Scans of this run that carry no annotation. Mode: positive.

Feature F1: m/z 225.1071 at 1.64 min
{(225.108,1000) (184.986,359) (159.966,273) (141.956,257) (165.055,229) (205.056,200) (189.158,180) (168.066,102) (207.061,90) (145.905,53)}

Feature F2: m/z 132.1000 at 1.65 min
{(132.100,1000) (86.097,256) (92.055,41)}

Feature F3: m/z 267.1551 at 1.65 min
{(183.092,1000) (167.151,947) (249.188,853) (169.124,787) (173.090,720) (209.157,720) (136.115,707) (152.076,693) (159.109,680) (249.110,667)}

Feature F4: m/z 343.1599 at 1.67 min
{(163.074,1000) (326.243,309) (284.141,237) (161.052,213) (335.204,213) (105.031,199) (167.109,199) (283.149,199) (204.973,192) (279.147,189)}

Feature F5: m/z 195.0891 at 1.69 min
{(195.089,1000) (138.067,127) (86.097,48) (176.068,41) (177.085,34) (171.958,33)}

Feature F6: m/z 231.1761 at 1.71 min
{(183.101,1000) (132.096,724) (111.086,684) (178.986,602) (213.073,561) (168.073,480) (155.099,459) (167.073,449) (187.046,347) (203.178,306)}

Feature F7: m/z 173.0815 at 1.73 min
{(173.083,1000) (113.025,219) (143.995,178) (150.026,137) (167.186,41)}

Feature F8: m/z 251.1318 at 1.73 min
{(251.131,1000) (207.120,172) (232.152,156) (181.080,142) (169.126,124) (174.130,124) (227.091,118) (249.084,118) (232.069,113) (193.047,102)}

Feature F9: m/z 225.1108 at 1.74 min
{(225.111,1000) (125.135,250) (189.097,183) (211.106,169) (95.089,167) (194.977,161) (115.075,156) (117.978,150) (209.194,147) (178.994,133)}

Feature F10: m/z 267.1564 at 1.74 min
{(267.153,1000) (249.149,407) (172.121,192) (226.021,177) (239.162,157) (185.074,154) (191.104,154) (244.966,151) (249.110,148) (173.100,142)}

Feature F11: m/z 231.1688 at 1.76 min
{(185.163,1000) (116.072,752) (189.045,684) (83.083,594) (97.070,579) (195.132,429) (188.114,414) (153.058,406) (95.043,384) (213.144,368)}

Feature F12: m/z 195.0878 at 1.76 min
{(195.087,1000) (135.044,66) (170.977,56) (177.082,52)}

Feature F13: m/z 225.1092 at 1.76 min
{(95.085,1000) (207.140,577) (209.194,561) (180.900,399) (137.100,309) (179.111,268) (208.088,138)}

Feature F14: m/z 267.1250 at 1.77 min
{(267.123,1000) (209.079,481) (249.141,431) (209.114,318) (81.066,293) (161.128,264) (251.202,259) (149.028,243) (183.107,239) (233.209,239)}

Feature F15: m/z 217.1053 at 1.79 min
{(217.105,1000) (183.105,329) (145.083,274) (155.109,143) (173.079,136) (173.107,131) (126.009,121) (181.123,107) (131.982,81)}

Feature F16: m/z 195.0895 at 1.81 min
{(195.089,1000) (133.089,125) (138.065,122) (123.112,25)}

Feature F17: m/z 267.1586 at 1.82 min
{(221.074,1000) (188.112,986) (249.158,958) (145.103,930) (249.110,817) (127.073,803) (265.186,718) (103.037,704) (183.145,704) (161.013,563)}

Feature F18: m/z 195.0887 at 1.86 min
{(195.086,1000) (138.065,107) (171.040,30)}

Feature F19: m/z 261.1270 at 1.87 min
{(261.128,1000) (186.128,443) (183.105,428) (185.115,338) (242.147,333) (227.130,279) (227.164,274) (143.112,254) (201.124,199) (219.114,184)}

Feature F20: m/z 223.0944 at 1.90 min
{(181.015,1000) (136.046,905) (205.960,857) (197.012,746) (191.036,714) (177.093,667)}

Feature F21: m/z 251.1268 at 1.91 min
{(251.130,1000) (217.116,208) (169.098,157) (233.096,150) (142.084,143) (195.137,119) (151.109,105) (117.092,89) (151.138,83) (233.055,83)}

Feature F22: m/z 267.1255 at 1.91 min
{(172.176,1000) (191.149,981) (245.042,981) (250.088,981) (243.077,943) (188.092,925) (249.160,849) (211.154,811) (131.012,774) (247.133,755)}

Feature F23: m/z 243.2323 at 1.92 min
{(243.228,1000) (116.041,336) (197.078,249) (201.206,230) (145.132,209) (165.121,209) (129.107,200) (167.150,185) (207.131,182) (83.086,179)}

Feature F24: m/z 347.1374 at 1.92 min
{(185.081,1000) (154.062,341) (302.203,170) (198.064,142) (200.102,142) (300.196,131) (197.130,127) (86.097,120) (273.157,120) (327.185,116)}

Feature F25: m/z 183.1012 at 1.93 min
{(183.103,1000) (159.969,218) (165.088,218) (141.958,163) (140.048,127) (137.101,123) (117.980,120) (97.970,110) (177.980,110) (99.047,98)}

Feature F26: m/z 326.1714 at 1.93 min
{(326.167,1000) (280.165,444) (309.219,357) (133.087,154) (161.134,149) (307.132,145) (125.103,135) (283.263,122) (101.064,119) (308.164,119)}

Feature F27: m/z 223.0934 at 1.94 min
{(223.095,1000) (149.030,261) (92.058,225) (97.100,212) (115.055,175) (93.070,157) (140.109,126) (150.096,108) (95.082,68)}

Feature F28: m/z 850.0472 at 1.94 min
{(808.005,1000) (850.045,458) (809.008,179) (583.970,89) (299.924,87) (340.927,85) (675.974,82) (810.029,68) (247.928,58) (167.937,51)}

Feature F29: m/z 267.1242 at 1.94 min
{(249.146,1000) (229.118,938) (233.218,901) (105.073,876) (172.060,851) (161.112,765) (249.111,753) (231.144,728) (249.085,716) (245.046,679)}

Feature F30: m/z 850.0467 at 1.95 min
{(807.999,1000) (850.042,437) (675.985,223) (809.024,89) (808.963,80) (246.930,61) (445.976,58) (543.942,54) (452.955,50) (523.944,50)}

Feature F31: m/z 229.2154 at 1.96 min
{(229.212,1000) (211.099,545) (223.954,476) (135.081,376) (163.039,349) (151.075,339) (149.068,333) (193.158,328) (182.092,265) (172.951,249)}

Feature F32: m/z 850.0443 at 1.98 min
{(808.007,1000) (850.051,391) (809.001,172) (543.961,118) (675.977,96) (563.980,85) (807.928,61) (227.930,59) (299.936,55) (523.966,50)}

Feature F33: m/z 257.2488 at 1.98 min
{(257.251,1000) (95.086,263) (189.084,182) (223.080,182) (233.012,182) (205.133,177) (197.079,169) (240.167,145) (181.057,142) (115.071,139)}

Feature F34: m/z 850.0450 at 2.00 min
{(808.005,1000) (850.057,602) (809.006,236) (675.990,219) (810.006,192) (299.925,135) (461.782,95) (451.967,81) (481.970,74) (246.929,72)}

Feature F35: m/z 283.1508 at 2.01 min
{(283.154,1000) (243.230,242) (281.167,174) (260.001,153) (99.044,134) (167.149,125) (265.148,104) (225.223,102) (267.161,99) (109.098,88)}

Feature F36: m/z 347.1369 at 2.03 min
{(185.083,1000) (186.084,158) (283.174,123) (125.058,95) (328.209,95) (345.163,91) (97.066,88) (244.126,88) (251.127,88) (181.092,82)}

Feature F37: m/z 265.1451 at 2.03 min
{(97.070,1000) (249.116,789) (120.076,779) (189.094,747) (137.102,716) (118.088,684) (218.173,684) (220.145,684) (187.061,663) (249.143,652)}

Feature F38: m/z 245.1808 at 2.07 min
{(132.029,1000) (86.096,844) (199.179,469) (209.161,460) (85.032,398) (151.094,370) (153.099,365) (211.132,337) (209.093,327) (192.135,313)}

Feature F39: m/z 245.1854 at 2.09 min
{(86.097,1000) (211.130,775) (245.189,692) (132.031,621) (99.050,544) (212.103,497) (210.163,385) (109.058,361) (243.232,361) (111.083,355)}

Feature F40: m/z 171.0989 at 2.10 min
{(171.099,1000) (149.117,146)}

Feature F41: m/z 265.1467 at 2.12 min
{(265.143,1000) (95.083,323) (249.112,281) (122.073,268) (101.061,248) (163.025,235) (235.124,210) (116.071,200) (166.092,190) (249.202,171)}

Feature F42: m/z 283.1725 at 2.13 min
{(133.084,1000) (243.223,333) (177.112,330) (248.141,288) (265.254,269) (281.168,269) (281.093,266) (236.126,251) (267.104,242) (89.059,217)}

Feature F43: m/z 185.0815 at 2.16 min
{(185.082,1000) (153.055,442) (167.106,333) (170.058,140) (139.030,89) (141.126,80) (169.093,75) (125.051,72) (159.963,67) (163.102,63)}

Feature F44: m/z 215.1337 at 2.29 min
{(215.134,1000) (155.109,272) (95.057,129) (172.140,124) (199.131,124) (156.110,118) (197.117,105) (197.048,103) (139.081,99)}

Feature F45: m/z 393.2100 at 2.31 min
{(365.255,1000) (268.133,967) (197.085,935) (259.117,914) (149.022,893) (167.079,731) (179.059,710) (209.092,699) (167.035,635) (214.088,635)}

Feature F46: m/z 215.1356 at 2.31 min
{(215.138,1000) (157.094,150) (197.122,139) (195.141,112) (197.079,86) (111.120,80) (179.072,78) (198.134,67) (181.092,50) (172.114,17)}

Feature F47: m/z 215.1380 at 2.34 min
{(215.141,1000) (155.107,313) (169.121,115) (154.052,48)}

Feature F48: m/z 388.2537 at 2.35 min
{(371.228,1000) (388.259,582) (207.139,483) (225.147,275) (208.139,253) (133.085,244) (372.228,210) (177.109,175) (219.102,165) (190.122,164)}

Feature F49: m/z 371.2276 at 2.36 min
{(371.230,1000) (177.052,559) (194.065,261) (221.140,231) (176.103,212) (255.123,204) (177.110,202) (181.091,191) (283.180,177) (145.026,169)}

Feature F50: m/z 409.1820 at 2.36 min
{(409.181,1000) (407.192,249) (391.189,148) (139.071,120) (376.190,114) (167.087,103) (132.103,102) (166.982,100) (150.026,88) (118.081,82)}

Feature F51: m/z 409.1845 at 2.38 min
{(409.188,1000) (407.185,941) (349.186,184) (185.144,162) (189.008,158) (389.172,142) (329.656,140) (407.272,138) (225.112,133) (187.073,127)}

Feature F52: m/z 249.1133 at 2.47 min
{(249.114,1000) (189.094,135) (190.090,81) (149.098,65) (231.125,62) (161.092,61) (171.053,59) (215.130,58) (123.082,56) (205.095,53)}

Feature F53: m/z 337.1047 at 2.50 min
{(337.107,1000) (163.041,290) (181.086,69) (172.113,63) (331.218,54) (335.165,51) (235.136,49) (114.948,48) (172.957,43) (299.165,42)}

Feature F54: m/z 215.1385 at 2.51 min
{(215.141,1000) (172.135,336) (155.105,179) (197.107,140) (179.111,124) (197.131,104) (173.135,102) (109.104,93) (94.064,91) (137.096,91)}

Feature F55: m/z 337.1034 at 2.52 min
{(337.101,1000) (163.035,196) (335.170,97) (171.116,92) (82.076,91) (222.119,88) (109.106,66) (335.216,62) (191.107,60) (301.173,57)}

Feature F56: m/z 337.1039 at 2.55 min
{(337.106,1000) (163.040,212) (207.116,100) (143.104,88) (291.098,85) (165.041,81) (335.179,68) (249.154,65) (280.157,63) (335.211,63)}

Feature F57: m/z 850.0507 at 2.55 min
{(808.004,1000) (850.047,457) (809.001,250) (675.985,122) (655.972,121) (483.174,104) (267.125,79) (451.958,78) (695.980,74) (339.930,68)}

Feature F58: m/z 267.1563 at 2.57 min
{(267.155,1000) (249.113,984) (250.116,143) (161.100,70) (159.077,52) (237.109,47) (137.060,42) (84.051,39) (201.084,37) (153.067,33)}

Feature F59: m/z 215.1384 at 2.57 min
{(172.134,1000) (154.125,327) (197.129,249) (173.138,196) (173.065,192) (138.099,68) (180.098,65) (161.098,63) (155.134,54) (198.076,54)}

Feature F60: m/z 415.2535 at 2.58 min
{(415.256,1000) (133.086,330) (177.115,297) (89.059,173) (221.143,72) (371.225,71) (327.204,65) (309.192,59) (216.125,44) (283.181,36)}

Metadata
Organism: Homo sapiens
Mass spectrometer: maXis
Preparation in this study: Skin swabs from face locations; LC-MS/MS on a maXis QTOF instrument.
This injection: treatment: Colgate facial cleanser; material: facial skin swab; time: day 1, 4 hours after first use
Project: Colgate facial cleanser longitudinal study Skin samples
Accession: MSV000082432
